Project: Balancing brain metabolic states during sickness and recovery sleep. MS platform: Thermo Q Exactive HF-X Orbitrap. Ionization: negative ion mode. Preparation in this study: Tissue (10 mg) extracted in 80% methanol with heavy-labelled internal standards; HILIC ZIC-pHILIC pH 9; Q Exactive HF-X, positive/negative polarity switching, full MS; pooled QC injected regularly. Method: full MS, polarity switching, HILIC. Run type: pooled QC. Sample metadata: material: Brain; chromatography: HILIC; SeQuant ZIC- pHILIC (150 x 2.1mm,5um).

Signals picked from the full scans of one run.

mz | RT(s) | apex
159.067 | 1429 | 5.1e5
124.051 | 1429 | 4.7e5
82.041 | 1429 | 4.6e5
162.067 | 1429 | 4.3e5
130.041 | 1429 | 4.0e5
110.036 | 1429 | 3.9e5
189.078 | 1429 | 3.8e5
108.020 | 1429 | 3.7e5
149.047 | 1429 | 3.6e5
105.046 | 1429 | 3.3e5
87.045 | 1431 | 3.2e6
121.029 | 1432 | 3.9e6
106.041 | 1437 | 1.8e6
89.024 | 1439 | 1.5e6
109.041 | 1439 | 7.2e5
123.022 | 1439 | 4.1e5
107.036 | 1439 | 4.0e5
91.030 | 1439 | 3.8e5
132.057 | 1439 | 3.5e5
255.233 | 1440 | 3.1e6
96.970 | 1440 | 1.2e6
152.035 | 1441 | 5.1e5
91.022 | 1442 | 4.3e6
121.029 | 1444 | 4.0e6
283.264 | 1444 | 2.1e6
85.029 | 1444 | 7.4e5
158.127 | 1444 | 4.1e5
84.009 | 1445 | 9.8e5
93.035 | 1446 | 3.3e6
106.041 | 1447 | 3.1e6
132.057 | 1447 | 4.3e5
123.021 | 1450 | 4.3e5
93.034 | 1452 | 3.7e6
129.092 | 1452 | 2.4e6
95.980 | 1452 | 3.9e5
135.945 | 1454 | 7.4e5
73.029 | 1455 | 2.2e6
123.022 | 1455 | 4.6e5
138.020 | 1456 | 3.5e6
96.970 | 1456 | 1.2e6
166.994 | 1460 | 1.1e6
107.036 | 1460 | 5.1e5
91.030 | 1460 | 5.0e5
145.052 | 1460 | 3.1e5
96.969 | 1461 | 1.1e6
151.040 | 1463 | 7.0e5
121.029 | 1464 | 3.9e6
76.970 | 1466 | 3.2e5
87.045 | 1468 | 3.2e6
121.029 | 1470 | 3.9e6
123.022 | 1470 | 4.4e5
93.034 | 1471 | 3.6e6
143.108 | 1471 | 3.1e6
106.041 | 1472 | 2.1e6
87.045 | 1474 | 3.5e6
96.970 | 1474 | 1.1e6
166.994 | 1476 | 1.2e6
76.970 | 1476 | 3.7e5
93.035 | 1477 | 3.3e6
117.019 | 1477 | 3.5e5
106.041 | 1479 | 2.9e6
123.021 | 1479 | 4.3e5
91.030 | 1479 | 3.6e5
255.233 | 1480 | 2.8e6
112.985 | 1481 | 7.2e5
91.022 | 1485 | 4.2e6
121.029 | 1485 | 3.7e6
85.029 | 1485 | 7.4e5
107.036 | 1486 | 5.8e5
132.057 | 1486 | 4.4e5
166.994 | 1488 | 1.1e6
101.061 | 1489 | 4.1e6
93.034 | 1489 | 3.5e6
138.020 | 1489 | 3.4e6
143.108 | 1489 | 3.0e6
129.092 | 1489 | 2.4e6
96.970 | 1489 | 1.1e6
152.035 | 1489 | 5.1e5
85.029 | 1491 | 7.6e5
255.233 | 1492 | 2.9e6
123.022 | 1492 | 4.3e5
87.045 | 1493 | 3.4e6
143.108 | 1495 | 3.0e6
73.029 | 1495 | 2.0e6
89.024 | 1495 | 1.3e6
283.264 | 1496 | 2.0e6
91.022 | 1497 | 4.5e6
93.034 | 1497 | 3.6e6
87.045 | 1497 | 3.3e6
138.020 | 1497 | 3.3e6
115.040 | 1500 | 8.3e5
101.061 | 1501 | 4.3e6
121.029 | 1501 | 3.8e6
138.020 | 1501 | 3.4e6
166.994 | 1501 | 1.2e6
123.022 | 1502 | 4.6e5
85.029 | 1503 | 7.2e5
106.041 | 1504 | 3.9e6
107.036 | 1504 | 8.9e5
109.041 | 1504 | 8.1e5
132.057 | 1504 | 7.2e5
91.030 | 1504 | 4.4e5
121.052 | 1504 | 4.2e5
163.062 | 1504 | 3.8e5
145.052 | 1504 | 3.7e5
148.052 | 1504 | 3.6e5
120.057 | 1504 | 3.5e5
82.041 | 1504 | 3.4e5
136.051 | 1504 | 3.3e5
134.036 | 1504 | 3.3e5
107.036 | 1513 | 5.1e5
132.057 | 1513 | 3.7e5
76.970 | 1515 | 3.9e5
168.050 | 1515 | 3.8e5
96.970 | 1516 | 1.2e6
106.041 | 1517 | 2.8e6
83.025 | 1517 | 7.5e5
87.045 | 1518 | 3.3e6
84.009 | 1518 | 9.9e5
123.022 | 1518 | 4.3e5
101.061 | 1519 | 4.1e6
152.035 | 1519 | 4.7e5
91.022 | 1520 | 4.4e6
101.061 | 1523 | 3.9e6
166.994 | 1523 | 1.0e6
76.970 | 1523 | 3.2e5
91.022 | 1526 | 4.3e6
76.970 | 1530 | 4.0e5
101.061 | 1535 | 4.2e6
157.123 | 1535 | 4.0e6
121.029 | 1535 | 3.9e6
87.045 | 1535 | 3.4e6
73.029 | 1536 | 2.2e6
152.035 | 1536 | 5.0e5
93.034 | 1538 | 3.6e6
138.020 | 1541 | 3.5e6
106.041 | 1541 | 2.8e6
91.022 | 1542 | 4.3e6
129.092 | 1542 | 2.4e6
93.035 | 1543 | 3.7e6
91.030 | 1546 | 4.4e6
82.041 | 1546 | 4.4e6
124.052 | 1546 | 4.2e6
133.052 | 1546 | 3.8e6
150.067 | 1546 | 3.3e6
92.025 | 1546 | 3.2e6
175.063 | 1546 | 3.1e6
120.057 | 1546 | 3.1e6
110.036 | 1546 | 3.0e6
108.020 | 1546 | 3.0e6
147.068 | 1546 | 3.0e6
149.047 | 1546 | 2.9e6
157.052 | 1546 | 2.6e6
95.025 | 1546 | 2.6e6
177.078 | 1546 | 2.5e6
118.041 | 1546 | 2.5e6
171.067 | 1546 | 2.4e6
159.068 | 1546 | 2.4e6
123.056 | 1546 | 2.4e6
107.025 | 1546 | 2.3e6
125.036 | 1546 | 2.2e6
135.068 | 1546 | 2.2e6
111.020 | 1546 | 2.1e6
161.047 | 1546 | 2.0e6
162.067 | 1546 | 2.0e6
189.078 | 1546 | 1.9e6
138.067 | 1546 | 1.9e6
97.041 | 1546 | 1.8e6
130.041 | 1546 | 1.8e6
152.047 | 1546 | 1.7e6
111.056 | 1546 | 1.7e6
68.014 | 1546 | 1.7e6
105.046 | 1546 | 1.6e6
186.078 | 1546 | 1.6e6
172.063 | 1546 | 1.6e6
179.057 | 1546 | 1.5e6
121.041 | 1546 | 1.5e6
137.036 | 1546 | 1.5e6
126.031 | 1546 | 1.4e6
98.025 | 1546 | 1.4e6
81.046 | 1546 | 1.4e6
166.062 | 1546 | 1.3e6
173.083 | 1546 | 1.3e6
173.047 | 1546 | 1.3e6
187.062 | 1546 | 1.3e6
113.036 | 1546 | 1.3e6
134.072 | 1546 | 1.3e6
138.031 | 1546 | 1.2e6
135.031 | 1546 | 1.2e6
139.051 | 1546 | 1.2e6
108.057 | 1546 | 1.2e6
107.044 | 1546 | 1.1e6
84.009 | 1546 | 1.1e6
93.009 | 1546 | 1.0e6
144.057 | 1546 | 1.0e6
146.072 | 1546 | 1.0e6
123.021 | 1546 | 9.5e5
90.010 | 1546 | 9.4e5
127.051 | 1546 | 9.4e5
147.031 | 1546 | 9.1e5
